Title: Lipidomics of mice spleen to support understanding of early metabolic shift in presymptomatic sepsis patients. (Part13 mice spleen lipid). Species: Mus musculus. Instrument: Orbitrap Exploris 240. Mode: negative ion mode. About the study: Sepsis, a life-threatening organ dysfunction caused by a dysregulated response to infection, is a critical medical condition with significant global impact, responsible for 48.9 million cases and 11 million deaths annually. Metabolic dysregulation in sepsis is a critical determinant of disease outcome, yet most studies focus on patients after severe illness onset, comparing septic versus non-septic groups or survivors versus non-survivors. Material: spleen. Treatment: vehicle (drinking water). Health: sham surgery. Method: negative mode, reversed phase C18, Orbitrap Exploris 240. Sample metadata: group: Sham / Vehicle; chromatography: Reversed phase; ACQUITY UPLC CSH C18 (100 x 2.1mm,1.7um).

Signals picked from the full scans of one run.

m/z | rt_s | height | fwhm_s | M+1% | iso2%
843.069 | 392 | 5.0e5 | 5 | - | -
844.147 | 392 | 3.7e5 | 10 | - | -
775.065 | 393 | 1.4e6 | 7 | 65 | 31
868.047 | 393 | 1.0e6 | 6 | 68 | 80
733.175 | 393 | 6.9e5 | 6 | - | -
1420.262 | 393 | 4.9e5 | 5 | - | -
754.178 | 393 | 4.4e5 | 7 | - | -
768.188 | 393 | 4.1e5 | 4 | - | -
773.068 | 393 | 1.4e6 | 8 | - | -
878.076 | 393 | 7.3e5 | 8 | 85 | -
806.040 | 393 | 5.4e5 | 5 | 75 | -
753.154 | 393 | 5.0e5 | 5 | - | -
834.116 | 393 | 4.4e5 | 6 | - | -
742.155 | 393 | 4.3e5 | 5 | - | -
613.130 | 393 | 3.6e5 | 6 | - | -
661.109 | 394 | 1.4e6 | 6 | 49 | 48
757.172 | 394 | 1.3e6 | 7 | 55 | -
1421.262 | 394 | 9.3e5 | 5 | 83 | 79
567.088 | 394 | 9.0e5 | 6 | - | -
771.146 | 394 | 8.0e5 | 7 | - | -
843.147 | 394 | 6.6e5 | 8 | - | -
842.147 | 394 | 6.2e5 | 8 | - | -
201.071 | 394 | 6.1e5 | 8 | - | -
842.072 | 394 | 5.8e5 | 6 | - | -
849.122 | 394 | 5.1e5 | 5 | 74 | -
832.043 | 394 | 4.4e5 | 6 | - | -
783.100 | 394 | 4.0e5 | 8 | - | -
203.074 | 394 | 7.9e5 | 6 | - | -
227.495 | 394 | 4.7e5 | 8 | - | -
774.068 | 395 | 1.3e6 | 6 | - | -
826.100 | 395 | 7.7e5 | 8 | 61 | -
880.076 | 395 | 6.2e5 | 8 | - | -
611.133 | 395 | 6.1e5 | 8 | 59 | -
781.069 | 395 | 5.7e5 | 5 | - | -
553.232 | 396 | 5.2e5 | 3 | - | -
207.837 | 396 | 4.1e5 | 5 | - | -
1008.148 | 397 | 5.6e5 | 3 | - | -
590.197 | 397 | 4.4e5 | 3 | 59 | -
849.111 | 397 | 4.0e5 | 5 | - | -
569.195 | 398 | 9.2e5 | 5 | - | -
571.192 | 398 | 5.7e5 | 5 | - | -
555.230 | 398 | 4.3e5 | 3 | - | -
205.840 | 398 | 3.9e5 | 5 | - | -
851.111 | 398 | 2.5e5 | 2 | - | -
624.205 | 398 | 2.4e5 | 5 | - | -
248.849 | 398 | 2.4e5 | 5 | - | -
638.833 | 398 | 2.2e5 | 3 | - | -
378.918 | 398 | 2.2e5 | 6 | - | -
880.213 | 399 | 2.9e5 | 12 | - | -
246.852 | 399 | 2.6e5 | 5 | - | -
502.860 | 399 | 2.5e5 | 5 | - | -
215.868 | 400 | 8.5e5 | 7 | - | -
954.122 | 400 | 5.0e5 | 8 | 88 | -
217.866 | 400 | 5.0e5 | 7 | - | -
560.212 | 400 | 4.7e5 | 5 | 35 | -
440.889 | 400 | 4.7e5 | 6 | - | -
599.228 | 400 | 4.5e5 | 6 | - | -
544.194 | 400 | 4.5e5 | 6 | 30 | -
486.280 | 400 | 4.5e5 | 5 | 35 | -
229.920 | 400 | 4.2e5 | 7 | - | -
297.153 | 400 | 4.2e5 | 5 | - | -
609.257 | 400 | 3.4e5 | 5 | - | -
372.901 | 400 | 2.8e5 | 6 | - | -
530.269 | 400 | 2.8e5 | 5 | - | -
485.273 | 400 | 2.8e5 | 4 | - | -
563.334 | 400 | 2.7e5 | 7 | - | -
604.220 | 400 | 2.5e5 | 5 | - | -
248.960 | 400 | 2.4e5 | 6 | - | -
570.199 | 400 | 2.3e5 | 6 | - | -
574.361 | 400 | 1.8e5 | 4 | - | -
940.575 | 400 | 1.7e5 | 3 | - | -
434.872 | 400 | 1.7e5 | 7 | - | -
519.327 | 400 | 1.6e5 | 4 | - | -
221.025 | 400 | 1.4e6 | 9 | - | -
610.253 | 400 | 1.1e6 | 5 | 35 | 36
421.226 | 400 | 1.0e6 | 6 | 21 | -
531.350 | 400 | 8.0e5 | 5 | 34 | -
311.169 | 400 | 7.6e5 | 6 | 20 | -
325.184 | 400 | 6.9e5 | 6 | 23 | -
239.949 | 400 | 6.7e5 | 7 | - | -
878.215 | 400 | 6.3e5 | 16 | - | -
242.943 | 400 | 6.3e5 | 13 | - | -
545.346 | 400 | 5.0e5 | 7 | 36 | -
288.936 | 400 | 4.4e5 | 8 | - | -
339.200 | 400 | 4.1e5 | 6 | - | -
566.247 | 400 | 3.9e5 | 5 | 39 | 31
887.671 | 400 | 3.4e5 | 5 | 78 | -
931.678 | 400 | 3.1e5 | 6 | 54 | 22
554.221 | 400 | 2.8e5 | 6 | - | -
570.846 | 400 | 2.2e5 | 6 | - | -
352.853 | 400 | 2.1e5 | 5 | - | -
265.148 | 400 | 2.0e5 | 5 | - | -
277.184 | 400 | 2.0e5 | 5 | - | -
226.966 | 400 | 2.0e5 | 6 | - | -
508.875 | 400 | 1.9e5 | 5 | - | -
531.272 | 400 | 1.8e5 | 4 | - | -
252.927 | 400 | 1.6e5 | 6 | - | -
249.978 | 401 | 7.6e5 | 8 | - | -
235.926 | 401 | 7.4e5 | 8 | - | -
225.897 | 401 | 6.2e5 | 7 | - | -
514.276 | 401 | 3.5e5 | 5 | 42 | -
575.357 | 401 | 2.7e5 | 6 | 44 | -
241.946 | 401 | 2.7e5 | 6 | - | -
205.988 | 401 | 2.1e5 | 7 | - | -
239.903 | 401 | 2.1e5 | 12 | - | -
530.353 | 401 | 2.0e5 | 5 | - | -
227.894 | 401 | 2.0e5 | 7 | - | -
620.282 | 401 | 1.9e5 | 5 | - | -
343.994 | 401 | 1.9e5 | 7 | - | -
512.166 | 401 | 1.8e5 | 22 | - | -
592.333 | 402 | 7.7e5 | 7 | - | -
590.333 | 402 | 5.6e5 | 7 | - | -
953.121 | 402 | 5.1e5 | 8 | - | -
879.125 | 402 | 3.1e5 | 7 | 52 | 30
597.304 | 402 | 1.9e5 | 5 | 44 | -
967.173 | 402 | 3.1e5 | 8 | 77 | 88
879.213 | 403 | 5.5e5 | 14 | - | -
885.549 | 403 | 2.5e5 | 7 | 51 | -
297.047 | 403 | 2.2e5 | 12 | - | -
239.060 | 404 | 1.1e6 | 12 | - | -
313.078 | 404 | 7.6e5 | 13 | 24 | 15
737.536 | 404 | 7.1e5 | 8 | 47 | 39
877.125 | 404 | 4.0e5 | 8 | 80 | -
764.555 | 404 | 2.7e5 | 9 | 51 | -
893.492 | 404 | 2.0e5 | 8 | 49 | 44
491.359 | 404 | 2.0e5 | 10 | 42 | -
371.065 | 404 | 1.9e5 | 12 | 33 | -
799.526 | 404 | 2.7e5 | 7 | - | -
1013.496 | 404 | 2.4e5 | 7 | 52 | -
805.524 | 404 | 2.3e5 | 8 | 45 | 46
1007.480 | 404 | 1.7e5 | 8 | 49 | 35
945.510 | 405 | 5.6e5 | 7 | 47 | 13
883.539 | 405 | 3.9e5 | 8 | 49 | -
831.527 | 405 | 1.7e5 | 8 | 72 | -
861.545 | 405 | 1.7e5 | 7 | 51 | 93
961.481 | 405 | 1.6e5 | 8 | 56 | 44
877.523 | 405 | 8.5e5 | 8 | 51 | 13
892.488 | 405 | 3.3e5 | 8 | - | -
1450.133 | 405 | 1.8e5 | 7 | 103 | 40
960.475 | 405 | 1.6e5 | 7 | - | -
727.107 | 407 | 1.4e6 | 7 | 70 | 54
800.138 | 407 | 1.6e5 | 15 | - | -
962.080 | 407 | 5.3e5 | 5 | 70 | 57
909.550 | 407 | 5.0e5 | 6 | 46 | -
803.196 | 407 | 1.8e5 | 9 | 75 | 82
950.176 | 407 | 1.7e5 | 24 | - | -
933.126 | 408 | 4.8e5 | 9 | 74 | 63
952.051 | 408 | 3.2e5 | 6 | 71 | 90
968.101 | 408 | 3.0e5 | 21 | - | -
976.131 | 408 | 2.8e5 | 9 | 81 | 73
948.178 | 408 | 2.7e5 | 25 | - | -
229.874 | 408 | 2.2e5 | 42 | - | -
918.547 | 409 | 5.8e5 | 8 | 55 | -
738.507 | 409 | 5.6e5 | 7 | 53 | -
932.134 | 409 | 3.9e5 | 11 | - | -
967.103 | 409 | 2.4e5 | 21 | - | -
818.066 | 409 | 1.9e5 | 15 | 56 | -
840.531 | 409 | 1.9e5 | 8 | - | -
799.137 | 409 | 1.8e5 | 16 | - | -
853.135 | 409 | 1.7e5 | 6 | 67 | 94
980.517 | 409 | 3.7e5 | 7 | 56 | 27
897.152 | 410 | 9.0e5 | 13 | 46 | 18
1048.505 | 410 | 2.3e5 | 7 | 49 | 24
801.128 | 410 | 2.2e5 | 11 | - | -
803.104 | 411 | 1.2e6 | 12 | 81 | 64
820.064 | 411 | 1.7e5 | 15 | 49 | 28
929.132 | 411 | 4.9e5 | 11 | 85 | -
299.002 | 411 | 3.8e5 | 48 | - | -
949.176 | 411 | 2.4e5 | 24 | - | -
969.101 | 411 | 2.0e5 | 18 | - | -
956.150 | 412 | 4.8e5 | 9 | 91 | 86
966.103 | 412 | 3.1e5 | 19 | - | -
1007.148 | 413 | 1.5e6 | 9 | 82 | 80
770.512 | 413 | 9.7e5 | 7 | 52 | 17
931.132 | 413 | 5.6e5 | 11 | - | -
1038.078 | 413 | 5.0e5 | 9 | 81 | 78
947.177 | 413 | 3.4e5 | 25 | - | -
1021.019 | 413 | 2.1e5 | 8 | 72 | 41
957.074 | 413 | 1.9e5 | 12 | - | -
1028.050 | 413 | 6.0e5 | 9 | 85 | 100
1011.129 | 413 | 5.3e5 | 9 | 52 | 26
1018.022 | 414 | 2.0e5 | 9 | 88 | -
956.073 | 414 | 1.6e5 | 15 | - | -
818.516 | 415 | 2.8e5 | 8 | 41 | -
1020.018 | 415 | 2.6e5 | 7 | - | -
958.072 | 415 | 2.4e5 | 17 | 63 | -
205.840 | 416 | 3.9e5 | 21 | - | -
207.837 | 417 | 3.8e5 | 22 | - | -
341.049 | 419 | 2.7e5 | 30 | - | -
810.528 | 419 | 2.7e5 | 9 | 47 | 17
782.637 | 421 | 1.3e6 | 8 | 46 | 14
1081.166 | 421 | 1.9e5 | 15 | 87 | 104
221.842 | 421 | 6.2e5 | 22 | - | -
502.138 | 421 | 2.6e5 | 22 | 30 | 65
261.892 | 421 | 2.4e5 | 23 | - | -
876.575 | 422 | 1.1e6 | 9 | 54 | 16
877.124 | 422 | 4.0e5 | 11 | 78 | 69
967.173 | 422 | 3.1e5 | 14 | 85 | 91
257.819 | 422 | 2.5e5 | 18 | - | -
255.822 | 422 | 2.5e5 | 19 | - | -
924.498 | 422 | 2.3e5 | 9 | 49 | -
219.845 | 423 | 8.8e5 | 28 | - | -
492.109 | 423 | 2.3e5 | 13 | 29 | 83
856.510 | 423 | 6.5e5 | 8 | 55 | -
918.481 | 423 | 4.4e5 | 9 | 59 | 18
979.450 | 423 | 2.0e5 | 8 | - | -
986.468 | 424 | 2.8e5 | 9 | 54 | 19
836.581 | 425 | 7.2e5 | 9 | 49 | 19
773.580 | 425 | 2.6e5 | 8 | 50 | -
902.591 | 426 | 4.7e5 | 9 | 58 | 19
888.059 | 431 | 8.6e5 | 5 | 62 | 66
720.222 | 431 | 5.6e5 | 7 | 48 | 52
886.060 | 431 | 5.6e5 | 6 | 83 | -
844.531 | 431 | 5.4e5 | 8 | 51 | 17
710.193 | 431 | 3.6e5 | 6 | 42 | 76
920.165 | 431 | 2.7e5 | 7 | 81 | 80
974.489 | 431 | 2.2e5 | 6 | 45 | -
931.201 | 431 | 2.2e5 | 6 | 65 | 47
766.515 | 431 | 2.0e5 | 8 | 46 | 46
894.091 | 431 | 1.7e5 | 7 | 70 | -
916.146 | 431 | 1.2e6 | 8 | 74 | 52
859.198 | 431 | 5.4e5 | 7 | 65 | 61
701.297 | 431 | 4.1e5 | 7 | 56 | 24
815.232 | 431 | 3.3e5 | 7 | 70 | 49
906.502 | 431 | 3.3e5 | 8 | 55 | 18
948.069 | 431 | 3.1e5 | 7 | 62 | 64
946.071 | 431 | 2.6e5 | 7 | 75 | -
901.245 | 431 | 2.1e5 | 6 | 66 | 55
866.161 | 431 | 1.7e5 | 9 | 37 | -
930.199 | 431 | 1.7e5 | 8 | - | -
966.132 | 431 | 1.7e5 | 5 | 60 | -
956.102 | 432 | 3.7e5 | 8 | 69 | 78
931.146 | 432 | 2.5e5 | 8 | 65 | 84
937.176 | 432 | 2.4e5 | 8 | 69 | 73
904.124 | 432 | 1.9e5 | 8 | 79 | -
730.251 | 433 | 2.7e5 | 9 | - | -
863.160 | 434 | 4.1e5 | 10 | 79 | 77
817.158 | 434 | 8.7e5 | 10 | - | -
819.157 | 434 | 6.5e5 | 9 | 49 | 24
728.108 | 434 | 3.7e5 | 8 | 66 | 35
736.492 | 434 | 2.3e5 | 7 | 52 | -
953.536 | 435 | 1.3e6 | 7 | 55 | 16
818.158 | 435 | 7.7e5 | 8 | - | -
727.107 | 435 | 4.7e5 | 9 | - | -
1083.494 | 435 | 3.6e5 | 7 | 58 | -
1021.522 | 435 | 3.4e5 | 6 | 66 | 24
805.103 | 435 | 2.7e5 | 7 | 47 | -
943.506 | 435 | 2.2e5 | 5 | 50 | 38
1030.466 | 435 | 1.8e5 | 9 | 48 | -
1015.507 | 436 | 7.9e5 | 7 | 56 | 19
585.328 | 436 | 5.8e5 | 15 | 50 | 24
803.103 | 436 | 3.5e5 | 8 | - | -
1001.519 | 436 | 2.4e5 | 7 | 61 | -
893.154 | 436 | 1.2e6 | 11 | 90 | 80
804.105 | 436 | 2.9e5 | 7 | - | -
983.517 | 436 | 2.2e5 | 7 | 45 | -
801.125 | 437 | 3.0e5 | 6 | 63 | -
223.028 | 438 | 6.8e5 | 12 | - | -
297.047 | 438 | 3.8e5 | 7 | - | -
371.065 | 438 | 2.9e5 | 8 | - | -
491.359 | 438 | 2.6e5 | 14 | - | -
231.932 | 438 | 2.0e5 | 13 | - | -
239.060 | 438 | 7.3e5 | 12 | - | -
877.214 | 438 | 5.0e5 | 10 | 76 | 66
1027.230 | 438 | 3.1e5 | 7 | 101 | 88
830.569 | 438 | 1.8e5 | 8 | - | -
313.078 | 439 | 4.4e5 | 13 | 22 | 15
760.513 | 439 | 3.3e5 | 16 | - | -
910.522 | 439 | 2.6e5 | 11 | - | -
956.517 | 440 | 1.2e6 | 10 | - | -
878.522 | 440 | 3.6e5 | 10 | 52 | 17
843.549 | 440 | 2.9e5 | 14 | - | -
889.250 | 440 | 2.7e5 | 6 | 75 | 72
1086.475 | 440 | 2.1e5 | 11 | 69 | 26
958.523 | 440 | 2.1e5 | 11 | 42 | -
1017.483 | 440 | 1.9e5 | 8 | 80 | -
803.196 | 440 | 9.0e5 | 8 | 66 | 58
493.242 | 440 | 4.9e5 | 20 | - | -
962.534 | 440 | 4.1e5 | 12 | - | -
830.494 | 440 | 3.8e5 | 9 | 62 | -
892.464 | 440 | 2.4e5 | 9 | 64 | 17
816.531 | 441 | 7.7e5 | 10 | 46 | 42
1024.504 | 441 | 5.0e5 | 10 | 59 | 19
940.539 | 441 | 1.9e5 | 10 | - | -
957.521 | 442 | 6.6e5 | 9 | - | -
911.570 | 442 | 3.7e5 | 8 | 68 | -
884.517 | 442 | 2.4e5 | 11 | - | -
1031.537 | 442 | 2.0e5 | 10 | 46 | -
1092.493 | 442 | 1.8e5 | 12 | - | -
967.174 | 442 | 1.8e5 | 10 | - | -
963.537 | 443 | 2.5e5 | 10 | 33 | -
256.955 | 444 | 7.6e5 | 52 | - | -
968.175 | 444 | 1.7e5 | 10 | 93 | -
210.950 | 445 | 8.8e5 | 54 | - | -
215.868 | 445 | 3.0e5 | 10 | - | -
502.137 | 445 | 2.3e5 | 9 | - | -
720.497 | 446 | 3.5e5 | 8 | 58 | 19
217.866 | 446 | 2.0e5 | 8 | - | -
261.892 | 446 | 1.8e5 | 8 | - | -
229.920 | 446 | 1.7e5 | 8 | - | -
221.842 | 446 | 3.7e5 | 8 | - | -
219.845 | 447 | 6.3e5 | 9 | - | -
205.840 | 447 | 2.6e5 | 10 | - | -
207.837 | 447 | 2.4e5 | 8 | - | -
879.594 | 447 | 2.0e5 | 10 | 34 | -
494.106 | 447 | 1.6e5 | 6 | - | -
288.936 | 448 | 2.2e5 | 9 | - | -
504.135 | 448 | 1.6e5 | 8 | 31 | -
242.943 | 449 | 2.6e5 | 10 | - | -
960.051 | 449 | 2.5e5 | 5 | - | -
914.026 | 449 | 2.1e5 | 4 | 62 | -
966.101 | 449 | 1.7e5 | 6 | - | -
968.085 | 450 | 3.4e5 | 6 | 82 | 99
920.082 | 450 | 2.3e5 | 5 | - | -
858.188 | 450 | 2.0e5 | 7 | - | -
749.526 | 450 | 1.9e5 | 10 | - | -
930.112 | 451 | 3.0e5 | 7 | - | -
982.088 | 451 | 2.7e5 | 8 | - | -
983.536 | 451 | 2.3e5 | 12 | - | -
959.056 | 451 | 2.1e5 | 6 | - | -
946.156 | 451 | 1.7e5 | 6 | - | -
859.185 | 451 | 7.8e5 | 8 | 74 | 81
855.132 | 451 | 4.1e5 | 8 | - | -
892.171 | 451 | 4.0e5 | 8 | - | -
983.089 | 451 | 2.9e5 | 6 | 91 | -
1050.520 | 451 | 2.8e5 | 8 | - | -
931.104 | 451 | 2.3e5 | 6 | - | -
961.054 | 451 | 2.2e5 | 5 | - | -
772.528 | 451 | 2.1e5 | 8 | - | -
749.580 | 452 | 1.3e6 | 8 | 38 | -
920.561 | 452 | 8.3e5 | 8 | 45 | 22
743.051 | 452 | 7.1e5 | 8 | - | -
952.051 | 452 | 5.0e5 | 6 | 84 | 101
745.050 | 452 | 4.2e5 | 8 | - | -
856.510 | 452 | 2.8e5 | 8 | 70 | -
918.480 | 452 | 2.5e5 | 8 | - | -
880.152 | 452 | 2.5e5 | 7 | - | -
861.550 | 453 | 8.6e5 | 7 | 52 | -
653.086 | 453 | 7.2e5 | 8 | 55 | -
748.520 | 453 | 6.3e5 | 9 | - | -
832.511 | 453 | 6.1e5 | 8 | - | -
982.533 | 453 | 4.8e5 | 12 | - | -
203.074 | 453 | 3.9e5 | 8 | - | -
895.486 | 453 | 2.5e5 | 7 | - | -
842.547 | 453 | 2.4e5 | 10 | - | -
918.206 | 453 | 2.3e5 | 8 | - | -
227.495 | 453 | 2.0e5 | 8 | - | -
900.498 | 453 | 1.8e5 | 7 | - | -
988.549 | 453 | 1.7e5 | 13 | - | -
962.082 | 453 | 6.9e5 | 6 | 70 | 67
744.227 | 453 | 6.1e5 | 7 | 75 | -
201.071 | 453 | 2.7e5 | 8 | - | -
919.207 | 453 | 2.3e5 | 5 | 84 | -
567.087 | 453 | 1.9e5 | 8 | - | -
904.536 | 453 | 1.9e5 | 6 | - | -
657.066 | 453 | 1.9e5 | 6 | - | -
811.127 | 453 | 1.6e5 | 7 | - | -
893.156 | 454 | 1.4e6 | 8 | - | -
894.157 | 454 | 1.3e6 | 8 | 72 | -
580.495 | 454 | 9.7e5 | 6 | 29 | -
203.087 | 454 | 8.6e5 | 13 | - | -
671.100 | 454 | 6.2e5 | 7 | 54 | 53
931.152 | 454 | 5.3e5 | 8 | - | -
744.051 | 454 | 5.2e5 | 6 | - | -
853.135 | 454 | 4.2e5 | 8 | 59 | -
804.106 | 454 | 3.1e5 | 8 | - | -
570.466 | 454 | 2.8e5 | 6 | - | -
1007.148 | 454 | 2.3e5 | 10 | - | -
856.133 | 454 | 2.3e5 | 9 | - | -
857.123 | 454 | 2.2e5 | 13 | - | -
962.470 | 454 | 1.9e5 | 12 | - | -
936.539 | 454 | 1.6e5 | 8 | - | -
902.179 | 454 | 1.6e5 | 7 | - | -
894.481 | 455 | 4.4e5 | 8 | - | -
734.534 | 455 | 3.1e5 | 7 | - | -
833.514 | 455 | 2.7e5 | 11 | - | -
786.528 | 455 | 2.4e5 | 13 | - | -
648.481 | 455 | 2.3e5 | 5 | - | -
955.451 | 455 | 2.1e5 | 9 | - | -
833.242 | 455 | 1.7e5 | 8 | - | -
953.121 | 455 | 7.9e5 | 7 | 87 | 73
655.068 | 455 | 3.2e5 | 5 | 59 | -
1007.536 | 456 | 2.2e5 | 11 | - | -
685.150 | 457 | 6.4e5 | 7 | 63 | 52
968.175 | 457 | 3.0e5 | 6 | 97 | 59
879.121 | 457 | 2.7e5 | 5 | - | -
878.122 | 457 | 2.7e5 | 6 | - | -
967.174 | 457 | 2.5e5 | 6 | - | -
806.572 | 457 | 2.3e5 | 7 | - | -
494.244 | 457 | 2.2e5 | 3 | - | -
792.531 | 458 | 8.1e5 | 11 | 51 | -
445.084 | 458 | 7.5e5 | 7 | - | -
373.045 | 458 | 2.1e5 | 8 | - | -
1014.088 | 458 | 1.8e5 | 4 | 87 | 60
879.211 | 458 | 1.6e5 | 7 | - | -
1013.088 | 458 | 1.6e5 | 6 | - | -
932.517 | 458 | 1.4e6 | 10 | 57 | 20
594.123 | 458 | 9.2e5 | 8 | - | -
938.534 | 458 | 6.0e5 | 9 | - | -
1001.507 | 458 | 3.3e5 | 12 | 39 | -
